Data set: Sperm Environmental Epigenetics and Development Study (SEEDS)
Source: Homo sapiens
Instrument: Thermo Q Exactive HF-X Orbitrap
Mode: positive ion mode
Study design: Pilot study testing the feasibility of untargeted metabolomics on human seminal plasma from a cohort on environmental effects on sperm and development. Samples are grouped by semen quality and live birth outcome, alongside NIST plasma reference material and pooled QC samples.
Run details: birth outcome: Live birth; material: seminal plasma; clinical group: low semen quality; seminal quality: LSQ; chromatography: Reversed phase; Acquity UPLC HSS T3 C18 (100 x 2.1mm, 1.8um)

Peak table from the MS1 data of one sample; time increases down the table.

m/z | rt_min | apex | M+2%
85.0285 | 3.64 | 8.0e6 | -
527.7315 | 3.64 | 3.7e6 | -
339.0679 | 3.64 | 1.8e6 | -
377.4308 | 3.64 | 1.8e6 | -
502.9054 | 3.64 | 1.8e6 | -
164.9846 | 3.66 | 2.3e7 | -
149.0123 | 3.66 | 1.2e7 | -
521.5238 | 3.66 | 2.5e6 | -
161.0122 | 3.66 | 2.0e6 | -
122.0966 | 3.66 | 1.1e6 | -
100.0758 | 3.69 | 1.4e7 | -
134.9966 | 3.69 | 1.3e7 | -
122.0578 | 3.69 | 7.2e6 | -
427.4399 | 3.69 | 7.1e6 | -
427.6907 | 3.69 | 6.0e6 | -
482.9679 | 3.74 | 2.9e7 | -
483.2185 | 3.74 | 2.5e7 | -
166.0864 | 3.74 | 1.6e7 | -
486.7224 | 3.74 | 1.3e7 | -
643.6217 | 3.74 | 9.4e6 | -
483.7198 | 3.74 | 5.3e6 | -
366.6616 | 3.74 | 4.9e6 | -
169.0973 | 3.74 | 3.1e6 | -
505.2435 | 3.74 | 1.2e6 | -
461.2285 | 3.76 | 1.9e7 | -
436.6728 | 3.76 | 1.8e7 | -
655.9750 | 3.76 | 1.6e7 | -
492.9846 | 3.76 | 1.2e7 | -
393.9876 | 3.76 | 1.0e7 | -
394.1882 | 3.76 | 8.5e6 | -
173.0810 | 3.76 | 7.2e6 | -
316.4979 | 3.76 | 6.7e6 | -
584.5975 | 3.76 | 6.3e6 | -
394.3887 | 3.76 | 4.1e6 | -
504.5747 | 3.76 | 3.8e6 | -
433.2180 | 3.76 | 3.6e6 | -
233.1512 | 3.76 | 3.3e6 | -
144.1021 | 3.76 | 2.7e6 | -
394.5890 | 3.76 | 2.2e6 | -
438.9507 | 3.76 | 1.6e6 | -
438.6997 | 3.76 | 1.6e6 | -
505.7119 | 3.76 | 1.1e6 | -
136.0758 | 3.78 | 2.1e7 | -
182.0813 | 3.78 | 1.4e7 | -
123.0442 | 3.78 | 1.2e7 | -
165.0548 | 3.78 | 9.8e6 | -
91.0543 | 3.78 | 6.4e6 | -
95.0492 | 3.78 | 3.5e6 | -
384.6853 | 3.78 | 1.9e6 | -
316.1326 | 3.78 | 1.8e6 | -
121.0649 | 3.78 | 1.4e6 | -
309.0573 | 3.78 | 1.2e6 | -
328.1390 | 3.78 | 1.2e6 | -
111.0109 | 3.80 | 5.1e6 | -
133.0317 | 3.80 | 3.6e6 | -
163.0422 | 3.80 | 2.3e6 | -
265.0415 | 3.80 | 2.1e6 | -
491.2232 | 3.80 | 1.3e6 | -
135.0109 | 3.80 | 1.0e6 | -
109.0317 | 3.80 | 9.4e5 | -
648.2933 | 3.83 | 2.0e7 | -
205.0891 | 3.83 | 1.5e7 | -
250.0762 | 3.83 | 1.0e7 | -
263.0921 | 3.83 | 7.2e6 | -
311.0470 | 3.83 | 5.3e6 | -
149.0266 | 3.83 | 5.2e6 | -
159.0474 | 3.83 | 4.5e6 | -
281.0138 | 3.83 | 4.3e6 | -
192.0769 | 3.83 | 4.1e6 | -
125.0267 | 3.83 | 3.4e6 | -
192.0731 | 3.83 | 2.8e6 | -
474.2450 | 3.83 | 2.1e6 | -
193.0704 | 3.83 | 1.8e6 | -
280.0060 | 3.83 | 1.5e6 | -
265.0503 | 3.83 | 1.3e6 | -
173.0630 | 3.83 | 1.2e6 | -
116.9860 | 3.85 | 2.3e7 | -
452.2116 | 3.85 | 4.8e6 | -
463.9024 | 3.85 | 4.3e6 | -
470.4748 | 3.85 | 3.8e6 | -
470.7256 | 3.85 | 3.4e6 | -
471.2330 | 3.85 | 2.7e6 | -
161.0122 | 3.85 | 2.1e6 | -
627.2984 | 3.85 | 1.0e6 | -
504.5770 | 3.90 | 1.9e7 | -
504.9112 | 3.90 | 8.2e6 | -
413.7294 | 3.92 | 2.4e7 | -
492.7294 | 3.92 | 1.5e7 | -
492.9801 | 3.92 | 1.1e7 | -
400.1965 | 3.92 | 9.9e6 | -
656.3027 | 3.92 | 7.6e6 | -
316.4978 | 3.92 | 4.8e6 | -
300.3991 | 3.92 | 4.4e6 | -
493.2307 | 3.92 | 3.8e6 | -
394.3847 | 3.92 | 3.6e6 | -
300.6500 | 3.92 | 2.4e6 | -
394.1842 | 3.92 | 2.1e6 | -
584.9255 | 3.92 | 1.9e6 | -
599.7915 | 3.92 | 1.8e6 | -
445.7382 | 3.92 | 1.8e6 | -
